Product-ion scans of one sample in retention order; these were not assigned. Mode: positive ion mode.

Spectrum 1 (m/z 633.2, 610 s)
159.0, 21 / 189.1, 8 / 227.0, 25 / 277.1, 8 / 297.0, 9 / 352.9, 8 / 362.9, 20 / 390.3, 7 / 430.9, 22 / 498.9, 16 / 585.4, 7 / 587.3, 11 / 631.1, 7 / 633.2, 100

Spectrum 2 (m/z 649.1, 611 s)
107.0, 9 / 159.0, 8 / 227.0, 18 / 242.9, 8 / 243.9, 10 / 362.9, 10 / 379.9, 11 / 447.9, 28 / 515.9, 11 / 645.4, 8 / 646.5, 8 / 647.4, 11 / 649.0, 10 / 649.1, 100

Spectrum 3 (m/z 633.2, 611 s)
159.0, 6 / 226.9, 16 / 362.9, 15 / 363.0, 2 / 430.9, 10 / 431.9, 2 / 432.9, 2 / 436.8, 3 / 438.8, 3 / 500.9, 3 / 625.7, 3 / 633.1, 100 / 633.4, 2 / 633.5, 3

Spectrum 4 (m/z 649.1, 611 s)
133.0, 6 / 225.9, 5 / 226.9, 12 / 228.0, 7 / 250.9, 6 / 308.9, 6 / 379.0, 6 / 430.9, 6 / 448.1, 7 / 585.3, 7 / 611.0, 5 / 646.0, 6 / 647.4, 12 / 649.1, 100

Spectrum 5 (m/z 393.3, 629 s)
49.7, 3 / 87.7, 5 / 132.6, 4 / 140.1, 3 / 257.0, 4 / 275.1, 4 / 287.5, 3 / 294.1, 3 / 306.9, 3 / 352.8, 3 / 382.5, 3 / 393.2, 6 / 393.3, 100 / 393.4, 3

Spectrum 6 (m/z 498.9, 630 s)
91.0, 9 / 144.9, 7 / 159.0, 13 / 217.1, 7 / 227.0, 100 / 360.3, 10 / 361.3, 8 / 362.9, 21 / 388.9, 7 / 461.2, 8 / 466.3, 8 / 495.6, 7 / 496.2, 7 / 497.3, 7

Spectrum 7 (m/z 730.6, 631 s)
227.0, 15 / 269.0, 6 / 281.2, 7 / 284.9, 6 / 287.2, 5 / 331.7, 7 / 363.9, 6 / 392.9, 5 / 393.3, 100 / 394.3, 46 / 395.3, 14 / 396.3, 5 / 523.8, 5 / 595.3, 6

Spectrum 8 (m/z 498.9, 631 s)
79.1, 8 / 156.0, 8 / 159.0, 23 / 227.0, 100 / 294.9, 19 / 361.3, 7 / 362.9, 33 / 363.9, 12 / 413.3, 8 / 430.9, 24 / 496.3, 12 / 496.8, 7 / 499.2, 8 / 499.3, 11

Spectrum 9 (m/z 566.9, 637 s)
159.0, 27 / 227.0, 100 / 228.0, 12 / 229.0, 10 / 230.9, 10 / 267.2, 9 / 294.9, 23 / 304.0, 9 / 362.9, 91 / 363.9, 9 / 430.9, 73 / 431.9, 9 / 534.3, 9 / 565.3, 11

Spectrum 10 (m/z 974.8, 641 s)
159.0, 12 / 226.9, 100 / 294.9, 10 / 362.9, 47 / 430.9, 10 / 566.9, 18 / 570.9, 9 / 634.9, 15 / 702.9, 35 / 770.8, 43 / 833.8, 11 / 838.8, 15 / 906.8, 15 / 906.9, 9

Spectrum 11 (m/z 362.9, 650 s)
58.5, 6 / 91.0, 11 / 151.1, 7 / 159.0, 88 / 167.5, 6 / 216.9, 6 / 227.0, 100 / 233.1, 6 / 261.0, 7 / 268.3, 7 / 303.2, 8 / 361.2, 7 / 361.2, 7 / 363.2, 7

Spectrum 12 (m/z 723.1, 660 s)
93.3, 8 / 159.0, 9 / 201.0, 8 / 227.0, 41 / 249.2, 8 / 320.9, 8 / 362.9, 11 / 430.9, 12 / 453.2, 8 / 515.9, 9 / 720.8, 8 / 721.3, 8 / 721.5, 12 / 723.1, 100

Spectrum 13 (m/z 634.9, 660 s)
77.9, 8 / 159.0, 58 / 227.0, 79 / 292.0, 9 / 294.9, 10 / 343.3, 8 / 362.9, 100 / 430.9, 68 / 498.9, 19 / 499.9, 7 / 598.9, 17 / 631.4, 8 / 634.9, 8 / 635.1, 7

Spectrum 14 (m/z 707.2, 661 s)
159.0, 4 / 227.0, 9 / 228.0, 4 / 298.9, 4 / 301.1, 3 / 362.9, 6 / 430.9, 9 / 431.1, 4 / 431.9, 4 / 566.9, 4 / 663.9, 3 / 705.5, 6 / 707.2, 100 / 707.4, 3

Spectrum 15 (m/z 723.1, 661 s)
180.9, 8 / 201.0, 7 / 226.9, 22 / 271.0, 10 / 291.9, 10 / 298.9, 7 / 336.9, 7 / 362.9, 13 / 373.6, 8 / 381.0, 8 / 467.3, 8 / 719.5, 10 / 721.5, 14 / 723.1, 100

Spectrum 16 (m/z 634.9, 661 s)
159.0, 36 / 208.9, 6 / 227.0, 100 / 294.9, 15 / 362.9, 60 / 363.9, 10 / 371.0, 7 / 430.9, 54 / 431.9, 8 / 498.9, 8 / 590.3, 6 / 617.5, 6 / 634.9, 7 / 635.2, 6

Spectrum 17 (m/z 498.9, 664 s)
75.6, 4 / 159.0, 21 / 187.0, 4 / 188.7, 4 / 227.0, 100 / 228.0, 14 / 294.9, 8 / 316.9, 5 / 320.9, 4 / 362.9, 23 / 430.9, 6 / 468.3, 5 / 496.3, 5 / 496.6, 6

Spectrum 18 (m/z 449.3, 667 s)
88.1, 6 / 131.4, 6 / 187.1, 14 / 211.1, 12 / 225.1, 29 / 227.0, 10 / 243.9, 9 / 259.0, 12 / 263.3, 8 / 267.1, 6 / 334.9, 6 / 447.3, 7 / 447.3, 6 / 449.3, 100

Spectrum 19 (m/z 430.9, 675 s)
53.2, 3 / 74.6, 3 / 159.0, 23 / 224.2, 5 / 227.0, 100 / 228.0, 17 / 229.0, 5 / 312.2, 3 / 320.9, 4 / 362.9, 6 / 393.0, 4 / 428.3, 3 / 429.3, 3 / 431.3, 4

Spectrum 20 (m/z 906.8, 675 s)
159.0, 12 / 176.0, 7 / 227.0, 100 / 229.0, 7 / 242.9, 7 / 362.9, 19 / 430.9, 24 / 566.9, 13 / 634.9, 31 / 702.9, 15 / 770.9, 18 / 838.8, 9 / 872.8, 7 / 906.8, 7

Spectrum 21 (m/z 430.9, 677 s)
91.0, 3 / 94.0, 3 / 150.8, 3 / 159.0, 16 / 160.0, 4 / 227.0, 100 / 228.0, 11 / 254.9, 3 / 294.9, 4 / 302.2, 3 / 312.3, 3 / 362.9, 6 / 363.9, 4 / 429.3, 3

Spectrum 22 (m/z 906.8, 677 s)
65.5, 12 / 159.0, 24 / 227.0, 100 / 228.0, 22 / 362.9, 27 / 430.9, 32 / 495.9, 9 / 498.9, 18 / 566.9, 27 / 617.0, 9 / 634.9, 50 / 702.9, 14 / 770.9, 21 / 838.8, 16

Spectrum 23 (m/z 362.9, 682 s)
63.8, 7 / 82.8, 10 / 122.1, 8 / 148.5, 9 / 159.0, 90 / 161.2, 6 / 227.0, 100 / 235.1, 8 / 274.1, 7 / 360.2, 6 / 361.2, 6 / 361.3, 8 / 363.2, 8 / 363.2, 10

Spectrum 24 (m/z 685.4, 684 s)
159.0, 8 / 193.0, 11 / 227.0, 7 / 227.2, 4 / 235.1, 5 / 294.9, 4 / 302.2, 4 / 472.8, 3 / 608.4, 4 / 619.5, 4 / 634.0, 3 / 634.9, 3 / 685.4, 100 / 685.6, 5

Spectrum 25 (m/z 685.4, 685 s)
96.6, 3 / 159.0, 3 / 227.0, 8 / 228.0, 3 / 235.1, 3 / 271.0, 3 / 362.9, 4 / 426.9, 4 / 474.9, 3 / 552.3, 3 / 566.9, 6 / 571.0, 4 / 579.9, 3 / 685.4, 100

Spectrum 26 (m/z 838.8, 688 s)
159.0, 15 / 227.0, 100 / 228.0, 9 / 362.9, 45 / 430.9, 38 / 498.9, 13 / 566.9, 44 / 567.9, 16 / 634.9, 33 / 702.9, 51 / 702.9, 8 / 703.9, 9 / 770.9, 11 / 838.5, 8

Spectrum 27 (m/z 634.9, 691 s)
159.0, 77 / 227.0, 100 / 229.0, 12 / 273.2, 13 / 278.7, 14 / 294.9, 12 / 360.0, 11 / 362.9, 82 / 363.9, 12 / 364.9, 9 / 430.9, 64 / 566.9, 18 / 634.7, 10 / 634.9, 11

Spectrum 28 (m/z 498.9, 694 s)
154.2, 3 / 159.0, 17 / 170.1, 3 / 219.4, 3 / 227.0, 100 / 228.0, 6 / 243.9, 3 / 294.9, 5 / 362.9, 18 / 430.9, 5 / 431.9, 3 / 467.3, 5 / 496.3, 6 / 497.3, 4

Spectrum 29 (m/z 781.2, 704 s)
159.0, 11 / 227.0, 17 / 295.0, 10 / 362.9, 7 / 430.9, 7 / 448.1, 6 / 498.9, 6 / 644.9, 7 / 747.2, 6 / 778.6, 7 / 779.1, 7 / 779.5, 10 / 779.6, 6 / 781.2, 100

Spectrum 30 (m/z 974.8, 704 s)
159.0, 25 / 227.0, 100 / 228.0, 13 / 294.9, 23 / 362.9, 58 / 430.9, 32 / 431.9, 14 / 498.9, 16 / 566.9, 17 / 634.9, 21 / 702.9, 27 / 770.9, 23 / 838.8, 28 / 906.8, 14

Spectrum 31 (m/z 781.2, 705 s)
159.0, 8 / 227.0, 16 / 242.9, 5 / 362.9, 6 / 371.2, 5 / 402.5, 4 / 416.6, 3 / 430.9, 5 / 515.9, 3 / 566.9, 4 / 651.9, 5 / 761.0, 3 / 779.5, 4 / 781.2, 100

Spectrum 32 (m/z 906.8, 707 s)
159.0, 13 / 226.9, 10 / 227.0, 100 / 228.0, 10 / 294.9, 12 / 362.9, 31 / 389.1, 8 / 430.9, 29 / 498.9, 17 / 566.9, 18 / 634.9, 36 / 702.9, 25 / 770.9, 28 / 838.8, 12

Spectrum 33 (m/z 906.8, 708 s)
159.0, 49 / 159.0, 11 / 227.0, 100 / 228.0, 18 / 294.9, 31 / 362.9, 58 / 363.9, 18 / 430.9, 50 / 498.9, 23 / 566.9, 38 / 634.9, 29 / 702.9, 28 / 770.9, 20 / 838.8, 19

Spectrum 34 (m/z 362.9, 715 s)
59.3, 6 / 91.0, 10 / 114.7, 6 / 158.9, 5 / 159.0, 88 / 177.0, 6 / 193.0, 6 / 226.9, 6 / 227.0, 100 / 227.9, 10 / 229.0, 6 / 260.9, 5 / 285.1, 5 / 347.1, 6

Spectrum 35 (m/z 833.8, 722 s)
159.0, 26 / 177.1, 8 / 227.0, 100 / 267.2, 9 / 286.5, 8 / 362.9, 22 / 407.0, 9 / 409.8, 8 / 430.9, 20 / 500.9, 10 / 566.9, 23 / 702.9, 31 / 765.7, 8 / 833.5, 10

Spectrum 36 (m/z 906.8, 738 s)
159.0, 17 / 227.0, 100 / 227.9, 13 / 294.9, 15 / 362.9, 21 / 430.9, 30 / 437.2, 10 / 498.9, 18 / 566.9, 10 / 634.9, 23 / 702.9, 18 / 770.9, 21 / 838.9, 14 / 906.8, 10

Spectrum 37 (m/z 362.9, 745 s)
99.7, 5 / 159.0, 70 / 159.0, 6 / 160.0, 6 / 162.2, 6 / 180.0, 5 / 226.7, 5 / 226.9, 4 / 227.0, 100 / 229.0, 5 / 339.2, 6 / 361.2, 4 / 363.2, 7 / 363.3, 6

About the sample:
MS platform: maXis
Preparation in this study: Compounds in DMSO at 10 mM, pooled from plate wells, analysed by LC-MS/MS on a maXis qTOF.
Run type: standard
Material: pooled drug library compounds in DMSO
Extract: DMSO
Source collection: NIH clinical collection plate
Study: FDA(Selleckchemicals) NIHcollectionIandII
